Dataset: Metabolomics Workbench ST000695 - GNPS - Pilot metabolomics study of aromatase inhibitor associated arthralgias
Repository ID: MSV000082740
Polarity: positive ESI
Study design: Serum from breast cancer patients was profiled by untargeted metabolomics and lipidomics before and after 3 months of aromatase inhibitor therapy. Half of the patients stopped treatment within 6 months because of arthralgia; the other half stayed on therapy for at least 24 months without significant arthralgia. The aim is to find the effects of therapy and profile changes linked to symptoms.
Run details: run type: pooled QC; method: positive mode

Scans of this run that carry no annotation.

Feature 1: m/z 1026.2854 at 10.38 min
DOMINANT: [195.036]
MAJOR: [1026.289]
MINOR: [445.120; 429.085; 371.100; 355.068; 116.968]
TRACE: [341.019; 281.049; 196.039]

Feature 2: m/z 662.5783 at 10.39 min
DOMINANT: [369.351]
MINOR: [662.586; 367.338; 365.327]

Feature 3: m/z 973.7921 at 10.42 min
DOMINANT: [628.540; 601.516; 577.517; 575.501]
MAJOR: [956.689; 938.653; 913.730; 676.543; 672.512; 627.536; 603.547; 195.036]
MINOR: [913.691; 604.554]

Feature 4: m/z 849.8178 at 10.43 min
DOMINANT: [576.504; 575.502; 552.505; 550.490]
MAJOR: [604.538; 578.521; 577.517; 551.502; 549.487]
MINOR: [832.746; 603.533]

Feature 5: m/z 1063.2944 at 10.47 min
DOMINANT: [1063.304]
MAJOR: [445.122; 429.090; 371.100; 355.069]
MINOR: [341.021; 297.084; 281.050]
TRACE: [905.748; 653.557; 651.518; 503.107; 267.002; 223.061]

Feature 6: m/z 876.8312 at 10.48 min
DOMINANT: [603.524; 602.521; 579.523; 578.520; 577.510; 576.505]
MAJOR: [859.762; 601.518; 575.502]
MINOR: [841.749; 605.539; 604.537]
TRACE: [873.974]

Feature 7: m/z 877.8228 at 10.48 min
DOMINANT: [604.528; 603.525; 580.527; 579.524; 578.515; 577.510]
MAJOR: [860.765; 602.520; 576.505]
MINOR: [606.542; 605.536; 601.518; 575.500]

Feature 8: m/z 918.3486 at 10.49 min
DOMINANT: [918.346; 613.889]
MAJOR: [614.897; 612.884]

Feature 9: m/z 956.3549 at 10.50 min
DOMINANT: [956.358]
MINOR: [614.897; 613.885; 612.878; 59.063]
TRACE: [918.275; 602.519; 577.523; 575.505; 100.114]

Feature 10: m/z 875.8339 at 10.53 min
DOMINANT: [602.519; 601.516; 578.518; 577.515; 576.503; 575.500]
MAJOR: [858.759; 604.534]
MINOR: [872.973; 840.749; 603.534; 263.237]
TRACE: [574.490]

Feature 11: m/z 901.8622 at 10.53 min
DOMINANT: [884.775; 604.535; 603.533; 602.520; 601.517]
MAJOR: [628.538; 600.506; 599.503; 578.521]
MINOR: [898.903; 866.767; 627.534; 606.552; 577.518]

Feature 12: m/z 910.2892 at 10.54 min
DOMINANT: [910.299]
MINOR: [905.755; 611.879; 610.870; 609.868; 608.860; 607.853; 606.848; 605.840]
TRACE: [907.434; 625.509; 613.885; 612.879; 604.829]

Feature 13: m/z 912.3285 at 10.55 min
DOMINANT: [610.872; 609.864; 608.858; 607.852]
MAJOR: [612.881; 611.877]
MINOR: [894.862; 613.886; 606.848; 591.531]
TRACE: [264.270]

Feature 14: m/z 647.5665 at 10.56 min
DOMINANT: [369.356]
MAJOR: [385.298; 367.336; 217.198]
MINOR: [523.458; 421.353; 371.303; 367.352; 345.277; 301.221; 233.224; 215.176; 213.166; 191.185]

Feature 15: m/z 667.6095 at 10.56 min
DOMINANT: [667.610; 371.358; 370.353]
MAJOR: [372.360; 369.351]

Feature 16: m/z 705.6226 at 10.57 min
DOMINANT: [705.629; 369.349]
MAJOR: [59.063]
MINOR: [687.479; 634.405; 287.276; 259.241; 243.202; 233.227; 215.174; 185.073; 184.077]
TRACE: [382.349]

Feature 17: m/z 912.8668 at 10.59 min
DOMINANT: [894.862; 632.632; 591.531]
MAJOR: [912.872; 630.618; 614.624; 613.515; 264.269]
MINOR: [895.769; 625.516; 615.535; 601.518; 599.502; 589.519]

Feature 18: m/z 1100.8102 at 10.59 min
DOMINANT: [1100.809]
MAJOR: [371.103; 355.070]
MINOR: [906.751; 445.115; 429.087; 356.072; 341.011; 281.048]
TRACE: [519.136; 503.097; 445.139; 372.102; 297.081]

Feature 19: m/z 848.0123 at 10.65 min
DOMINANT: [830.721; 602.523; 550.516]
MAJOR: [830.861; 576.508; 574.573; 574.504; 574.479; 550.489; 549.486; 549.462; 548.475]
MINOR: [602.502; 548.514]

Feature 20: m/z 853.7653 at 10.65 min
DOMINANT: [580.529; 579.525; 553.508]
MAJOR: [578.519; 554.512; 552.504]
MINOR: [577.520; 551.497]

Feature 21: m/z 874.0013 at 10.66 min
DOMINANT: [600.503; 576.507; 574.588]
MAJOR: [856.735; 602.517; 601.532; 599.504; 578.520; 576.604; 575.497; 574.492]
MINOR: [856.839; 578.539; 577.528]

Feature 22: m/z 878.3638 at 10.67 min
DOMINANT: [604.537; 578.521]
MAJOR: [603.534; 577.517]
MINOR: [605.541; 580.535; 579.526; 576.504]

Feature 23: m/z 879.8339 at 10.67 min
DOMINANT: [606.544; 605.541; 580.528; 579.525; 578.521]
MAJOR: [604.538; 577.514]
MINOR: [862.783; 603.535; 582.541; 581.540]
TRACE: [576.505]

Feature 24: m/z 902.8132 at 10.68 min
DOMINANT: [902.810; 605.545; 603.530; 601.515]
MAJOR: [885.787; 629.548]
MINOR: [899.914; 577.517; 575.502; 265.253]
TRACE: [605.140; 339.289]

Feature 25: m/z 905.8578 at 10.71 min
DOMINANT: [606.545; 605.540; 604.533]
MAJOR: [608.560; 607.558; 603.527]
MINOR: [888.799; 632.567; 602.522; 576.506]
TRACE: [631.556]

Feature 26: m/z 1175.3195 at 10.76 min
DOMINANT: [1175.330]
MAJOR: [371.101; 355.071]
MINOR: [445.120; 429.090; 372.103; 356.071]
TRACE: [519.136; 503.107; 446.119; 430.088; 373.100; 341.018; 281.052]

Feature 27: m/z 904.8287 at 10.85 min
DOMINANT: [904.826; 605.546; 603.531]
MAJOR: [631.564; 577.517]
MINOR: [901.921; 887.803; 607.559]
TRACE: [265.253]

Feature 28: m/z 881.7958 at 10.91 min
DOMINANT: [608.560; 607.554; 581.539; 580.531; 579.527]
MAJOR: [606.551; 582.542; 578.520]
MINOR: [605.552; 577.517; 552.509; 551.499]

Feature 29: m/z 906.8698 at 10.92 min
DOMINANT: [607.557; 606.552; 605.542; 604.536]
MAJOR: [633.576; 577.517]
MINOR: [632.568; 609.571; 608.567; 603.533; 578.522]
TRACE: [889.808; 579.520]

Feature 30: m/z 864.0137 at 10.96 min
DOMINANT: [590.556; 564.539; 563.536]
MAJOR: [846.791; 589.555; 578.519]
MINOR: [577.518]
